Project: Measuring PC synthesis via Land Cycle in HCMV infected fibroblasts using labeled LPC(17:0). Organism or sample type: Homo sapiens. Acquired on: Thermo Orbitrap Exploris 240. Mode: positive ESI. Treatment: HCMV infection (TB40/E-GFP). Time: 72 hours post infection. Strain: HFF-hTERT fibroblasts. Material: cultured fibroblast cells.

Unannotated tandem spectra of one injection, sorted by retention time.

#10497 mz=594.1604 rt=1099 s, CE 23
62.927 : 70, 73.075 : 81, 90.868 : 71, 90.977 : 100, 309.324 : 79,
464.926 : 77

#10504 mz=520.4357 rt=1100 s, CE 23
62.972 : 86, 98.891 : 78, 101.861 : 84, 199.165 : 77, 403.024 : 100

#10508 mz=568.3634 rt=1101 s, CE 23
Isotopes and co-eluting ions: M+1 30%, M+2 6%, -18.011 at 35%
63.037 : 19, 116.877 : 18, 207.026 : 19, 391.229 : 28, 483.273 : 100

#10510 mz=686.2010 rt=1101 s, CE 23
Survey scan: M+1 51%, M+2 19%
221.084 : 6, 225.044 : 9, 239.095 : 14, 241.092 : 5, 295.103 : 7,
341.018 : 7, 343.015 : 7, 355.070 : 33, 356.070 : 17, 357.069 : 21,
359.028 : 20, 360.028 : 13, 361.026 : 21, 429.089 : 40, 430.090 : 32,
431.087 : 100, 472.199 : 5, 529.207 : 6, 686.204 : 7

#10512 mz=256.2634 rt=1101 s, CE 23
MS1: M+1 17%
256.185 : 1, 256.263 : 100

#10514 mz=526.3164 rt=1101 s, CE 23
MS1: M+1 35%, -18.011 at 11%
72.935 : 10, 97.017 : 11, 107.967 : 23, 121.891 : 10, 133.086 : 13,
161.830 : 10, 235.056 : 9, 279.209 : 12, 326.201 : 9, 327.201 : 31,
331.751 : 11, 369.831 : 11, 373.153 : 11, 441.224 : 100

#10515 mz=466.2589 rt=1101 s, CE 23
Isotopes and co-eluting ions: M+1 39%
77.923 : 58, 96.997 : 60, 107.967 : 100, 156.093 : 60, 285.861 : 61,
381.168 : 67, 445.975 : 62

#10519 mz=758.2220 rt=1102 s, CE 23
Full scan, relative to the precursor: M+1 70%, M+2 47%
102.128 : 5, 149.045 : 17, 167.056 : 12, 221.085 : 19, 225.043 : 12,
239.095 : 26, 281.051 : 43, 295.103 : 5, 299.062 : 100, 305.874 : 5,
341.018 : 11, 355.070 : 53, 359.029 : 47, 369.124 : 5, 415.036 : 54,
416.037 : 5, 429.088 : 74, 431.254 : 5, 472.680 : 4, 475.006 : 5,
503.107 : 66, 758.223 : 7

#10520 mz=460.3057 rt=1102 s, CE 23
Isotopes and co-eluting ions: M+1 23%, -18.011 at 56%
111.148 : 94, 157.977 : 100, 221.955 : 95

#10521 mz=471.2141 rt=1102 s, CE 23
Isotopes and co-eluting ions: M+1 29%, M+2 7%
90.100 : 2, 92.875 : 2, 292.076 : 2, 341.720 : 2, 380.213 : 3,
471.214 : 100

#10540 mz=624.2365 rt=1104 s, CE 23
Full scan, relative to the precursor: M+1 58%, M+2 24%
79.938 : 88, 100.114 : 93, 159.161 : 88, 369.122 : 100, 369.457 : 95

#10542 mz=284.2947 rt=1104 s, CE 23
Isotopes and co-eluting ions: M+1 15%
284.295 : 100

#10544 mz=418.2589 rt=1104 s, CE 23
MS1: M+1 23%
51.457 : 58, 52.733 : 55, 55.845 : 54, 58.836 : 62, 60.550 : 56,
63.175 : 54, 63.212 : 59, 122.429 : 60, 124.475 : 59, 169.671 : 60,
255.494 : 58, 319.528 : 59, 356.834 : 61, 418.258 : 100

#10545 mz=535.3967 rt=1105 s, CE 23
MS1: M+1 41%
281.052 : 2, 299.062 : 2, 399.179 : 2, 535.396 : 100

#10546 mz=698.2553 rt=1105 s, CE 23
80.939 : 16, 102.128 : 100, 179.787 : 14, 221.085 : 22, 239.094 : 32,
295.103 : 30, 299.063 : 16, 369.123 : 27, 397.332 : 16, 505.466 : 14,
509.455 : 46, 537.489 : 26, 562.174 : 15, 662.284 : 18, 694.587 : 16

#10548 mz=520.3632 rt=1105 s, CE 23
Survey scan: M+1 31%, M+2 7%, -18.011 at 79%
65.940 : 56, 70.095 : 65, 162.124 : 66, 202.066 : 100, 361.069 : 65,
438.322 : 68, 449.941 : 64

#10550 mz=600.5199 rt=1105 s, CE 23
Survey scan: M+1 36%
83.044 : 47, 133.086 : 66, 215.174 : 47, 240.743 : 49, 267.194 : 50,
415.254 : 100, 455.457 : 52

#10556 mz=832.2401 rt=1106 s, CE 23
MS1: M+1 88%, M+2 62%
109.852 : 11, 221.085 : 16, 239.095 : 30, 245.242 : 14, 268.303 : 11,
279.315 : 11, 281.052 : 12, 282.053 : 13, 299.062 : 23, 355.070 : 100,
356.070 : 68, 415.037 : 16, 463.948 : 12, 465.235 : 13, 664.982 : 13

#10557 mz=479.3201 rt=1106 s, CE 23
90.060 : 96, 108.112 : 86, 120.967 : 97, 141.929 : 71, 264.767 : 84,
295.923 : 100, 297.082 : 97, 332.929 : 91, 395.088 : 96

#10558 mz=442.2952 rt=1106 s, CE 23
61.897 : 17, 179.952 : 16, 201.244 : 21, 213.265 : 16, 442.295 : 100

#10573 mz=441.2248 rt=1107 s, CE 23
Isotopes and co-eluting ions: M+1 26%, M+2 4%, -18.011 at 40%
441.191 : 5, 441.224 : 100, 441.298 : 6

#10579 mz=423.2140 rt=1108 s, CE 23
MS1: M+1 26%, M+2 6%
58.087 : 1, 60.990 : 1, 89.060 : 2, 131.010 : 1, 133.086 : 1,
142.030 : 1, 177.113 : 1, 257.906 : 1, 285.830 : 1, 339.934 : 1,
423.214 : 100

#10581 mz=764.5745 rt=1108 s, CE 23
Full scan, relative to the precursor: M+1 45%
85.101 : 4, 99.056 : 4, 102.128 : 100, 398.091 : 4, 607.391 : 10,
663.455 : 21

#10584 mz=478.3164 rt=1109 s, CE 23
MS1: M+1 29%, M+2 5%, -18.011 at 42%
60.062 : 97, 88.895 : 85, 142.914 : 100, 177.809 : 96, 177.993 : 98

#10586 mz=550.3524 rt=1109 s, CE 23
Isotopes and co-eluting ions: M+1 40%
72.026 : 100, 103.873 : 99, 130.131 : 88, 199.201 : 78

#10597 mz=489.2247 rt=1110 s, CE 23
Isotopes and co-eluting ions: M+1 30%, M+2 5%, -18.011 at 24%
127.827 : 1, 325.788 : 1, 377.187 : 1, 433.249 : 2, 489.224 : 100

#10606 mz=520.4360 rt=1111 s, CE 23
58.063 : 88, 69.895 : 95, 92.020 : 100, 231.258 : 82, 261.004 : 97,
335.127 : 95

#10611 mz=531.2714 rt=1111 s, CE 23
92.084 : 3, 105.001 : 5, 441.406 : 3, 470.948 : 3, 531.272 : 100

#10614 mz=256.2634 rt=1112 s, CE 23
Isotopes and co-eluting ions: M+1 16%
256.263 : 100

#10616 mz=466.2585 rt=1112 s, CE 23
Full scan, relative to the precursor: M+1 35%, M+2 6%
81.043 : 75, 322.686 : 72, 344.825 : 63, 381.168 : 100, 395.938 : 66

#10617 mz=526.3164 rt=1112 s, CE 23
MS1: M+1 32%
89.060 : 10, 107.967 : 20, 171.168 : 8, 259.119 : 9, 281.718 : 9,
327.200 : 19, 437.831 : 10, 441.224 : 100, 458.943 : 8

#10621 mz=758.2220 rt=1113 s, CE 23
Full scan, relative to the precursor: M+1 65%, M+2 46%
119.903 : 4, 149.045 : 12, 167.056 : 7, 201.223 : 4, 205.998 : 4,
221.084 : 17, 225.043 : 12, 239.095 : 19, 281.051 : 41, 295.103 : 9,
299.062 : 100, 341.018 : 10, 355.070 : 41, 359.028 : 32, 369.126 : 4,
415.036 : 43, 429.089 : 58, 503.107 : 71, 645.907 : 3, 758.218 : 4

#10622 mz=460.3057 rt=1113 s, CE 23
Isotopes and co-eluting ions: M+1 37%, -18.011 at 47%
53.031 : 49, 64.027 : 48, 77.926 : 53, 92.944 : 50, 109.972 : 44,
111.880 : 52, 141.918 : 59, 202.089 : 100, 258.857 : 53, 328.945 : 51

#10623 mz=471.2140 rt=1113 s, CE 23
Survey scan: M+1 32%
62.088 : 2, 80.048 : 2, 248.291 : 2, 471.214 : 100

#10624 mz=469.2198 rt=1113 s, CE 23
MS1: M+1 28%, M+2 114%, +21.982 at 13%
72.877 : 3, 102.106 : 2, 258.959 : 3, 325.083 : 2, 469.220 : 100

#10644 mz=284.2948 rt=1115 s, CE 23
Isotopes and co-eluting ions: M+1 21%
284.295 : 100

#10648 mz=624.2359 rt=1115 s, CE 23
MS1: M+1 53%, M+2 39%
66.932 : 64, 187.221 : 67, 295.104 : 100

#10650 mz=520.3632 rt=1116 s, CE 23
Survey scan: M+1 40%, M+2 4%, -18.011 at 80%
117.982 : 87, 139.915 : 100, 348.662 : 83, 416.038 : 90

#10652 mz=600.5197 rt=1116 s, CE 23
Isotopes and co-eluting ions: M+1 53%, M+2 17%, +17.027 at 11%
70.989 : 78, 83.933 : 76, 528.133 : 100, 565.552 : 92

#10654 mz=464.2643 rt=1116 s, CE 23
63.939 : 90, 70.012 : 85, 123.874 : 87, 325.841 : 86, 420.025 : 84,
420.360 : 100

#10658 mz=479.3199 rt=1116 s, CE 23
57.939 : 77, 102.942 : 95, 231.245 : 81, 262.063 : 100, 265.800 : 95,
292.772 : 85, 421.157 : 95, 453.362 : 92

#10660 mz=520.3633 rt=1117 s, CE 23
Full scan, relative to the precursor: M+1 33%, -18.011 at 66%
93.927 : 88, 95.083 : 88, 99.991 : 80, 306.955 : 94, 337.410 : 81,
356.717 : 96, 485.407 : 100, 504.580 : 84, 510.460 : 97

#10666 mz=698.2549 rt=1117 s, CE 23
75.060 : 14, 82.114 : 16, 83.036 : 15, 102.037 : 16, 102.128 : 100,
202.089 : 29, 217.201 : 14, 221.084 : 16, 239.095 : 45, 254.747 : 14,
295.103 : 40, 299.061 : 18, 369.122 : 36, 390.267 : 18, 397.332 : 22,
481.423 : 23, 509.459 : 17, 537.487 : 26, 544.592 : 14, 610.105 : 17,
618.032 : 15

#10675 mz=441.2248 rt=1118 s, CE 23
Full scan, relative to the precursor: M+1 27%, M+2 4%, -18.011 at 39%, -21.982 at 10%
441.224 : 100, 441.298 : 6

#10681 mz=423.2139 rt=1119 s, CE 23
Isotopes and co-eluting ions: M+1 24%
64.020 : 1, 80.021 : 1, 89.060 : 2, 108.147 : 1, 133.086 : 2,
196.004 : 1, 213.829 : 1, 303.718 : 1, 363.791 : 1, 423.214 : 100

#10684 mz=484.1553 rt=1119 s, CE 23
107.967 : 31, 133.086 : 13, 145.014 : 6, 177.112 : 6, 185.925 : 6,
209.118 : 8, 263.043 : 7, 357.381 : 6, 399.177 : 100, 433.300 : 6,
467.358 : 19

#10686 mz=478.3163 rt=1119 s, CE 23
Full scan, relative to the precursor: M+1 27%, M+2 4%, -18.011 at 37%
64.888 : 93, 106.084 : 100, 110.019 : 83, 126.973 : 92, 139.164 : 93,
225.078 : 85, 308.242 : 94, 315.910 : 100

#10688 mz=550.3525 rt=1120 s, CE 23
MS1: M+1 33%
86.998 : 100, 163.985 : 87, 180.164 : 95, 231.182 : 79

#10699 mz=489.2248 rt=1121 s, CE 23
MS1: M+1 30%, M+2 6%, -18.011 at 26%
71.102 : 1, 148.873 : 1, 377.187 : 1, 396.923 : 1, 409.342 : 1,
418.996 : 1, 433.250 : 1, 489.224 : 100

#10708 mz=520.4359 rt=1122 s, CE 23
65.250 : 86, 82.063 : 82, 84.002 : 82, 85.502 : 91, 90.245 : 80,
128.737 : 83, 159.251 : 100, 178.484 : 88, 190.618 : 87, 236.071 : 90,
263.576 : 80, 305.634 : 89

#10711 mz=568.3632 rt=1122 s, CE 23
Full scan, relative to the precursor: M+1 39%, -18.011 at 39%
93.002 : 28, 268.064 : 27, 336.709 : 27, 349.087 : 25, 356.176 : 24,
483.272 : 100

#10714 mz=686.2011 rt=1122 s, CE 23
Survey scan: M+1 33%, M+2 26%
73.047 : 11, 93.058 : 7, 111.845 : 8, 167.055 : 8, 221.085 : 15,
225.044 : 8, 239.095 : 12, 299.062 : 11, 301.059 : 7, 341.018 : 9,
343.018 : 10, 355.069 : 50, 356.071 : 26, 357.067 : 47, 359.029 : 32,
360.029 : 16, 361.027 : 26, 429.088 : 48, 430.088 : 42, 431.087 : 100,
628.411 : 7, 686.203 : 8

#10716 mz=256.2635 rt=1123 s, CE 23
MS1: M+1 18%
256.186 : 1, 256.263 : 100

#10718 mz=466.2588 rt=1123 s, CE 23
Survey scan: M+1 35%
73.927 : 66, 74.050 : 56, 176.185 : 62, 178.943 : 55, 381.168 : 100,
401.696 : 56

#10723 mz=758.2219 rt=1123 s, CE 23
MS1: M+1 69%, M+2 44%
149.045 : 9, 167.056 : 15, 221.084 : 16, 225.043 : 8, 228.254 : 5,
239.095 : 25, 267.251 : 5, 281.051 : 36, 295.103 : 10, 299.061 : 100,
341.018 : 11, 355.070 : 46, 358.417 : 5, 359.028 : 36, 369.122 : 6,
415.037 : 50, 429.089 : 80, 429.124 : 6, 503.107 : 63, 731.361 : 5,
750.097 : 5, 758.220 : 8

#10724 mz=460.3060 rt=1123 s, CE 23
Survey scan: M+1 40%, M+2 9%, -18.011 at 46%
86.106 : 75, 91.009 : 76, 115.999 : 100, 194.147 : 78, 226.181 : 70,
270.961 : 77, 327.108 : 74, 368.270 : 84

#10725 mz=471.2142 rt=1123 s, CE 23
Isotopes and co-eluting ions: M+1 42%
65.906 : 3, 94.033 : 2, 96.997 : 2, 111.924 : 2, 123.152 : 2,
207.254 : 3, 237.133 : 4, 257.005 : 2, 287.291 : 2, 325.676 : 2,
471.214 : 100

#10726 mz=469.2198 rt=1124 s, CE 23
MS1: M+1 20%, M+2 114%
60.960 : 2, 61.997 : 2, 131.968 : 3, 256.322 : 2, 402.345 : 2,
442.148 : 2, 469.219 : 100

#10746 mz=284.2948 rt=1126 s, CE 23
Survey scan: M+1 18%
284.295 : 100

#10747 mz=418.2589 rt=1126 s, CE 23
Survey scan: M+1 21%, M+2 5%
138.020 : 81, 155.858 : 66, 168.989 : 79, 232.942 : 66, 333.144 : 71,
418.258 : 100

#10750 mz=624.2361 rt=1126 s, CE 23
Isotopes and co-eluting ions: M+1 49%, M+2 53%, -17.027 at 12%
83.909 : 91, 218.963 : 100, 276.096 : 95, 347.414 : 91, 514.973 : 91

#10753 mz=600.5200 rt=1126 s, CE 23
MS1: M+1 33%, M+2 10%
82.892 : 95, 214.871 : 84, 234.187 : 88, 281.000 : 88, 438.369 : 100,
489.748 : 82, 556.094 : 98

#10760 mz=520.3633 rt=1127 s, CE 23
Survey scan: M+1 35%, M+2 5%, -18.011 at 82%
61.889 : 89, 62.102 : 89, 119.434 : 100, 122.742 : 100, 180.670 : 85,
204.033 : 94, 280.617 : 97, 475.790 : 98
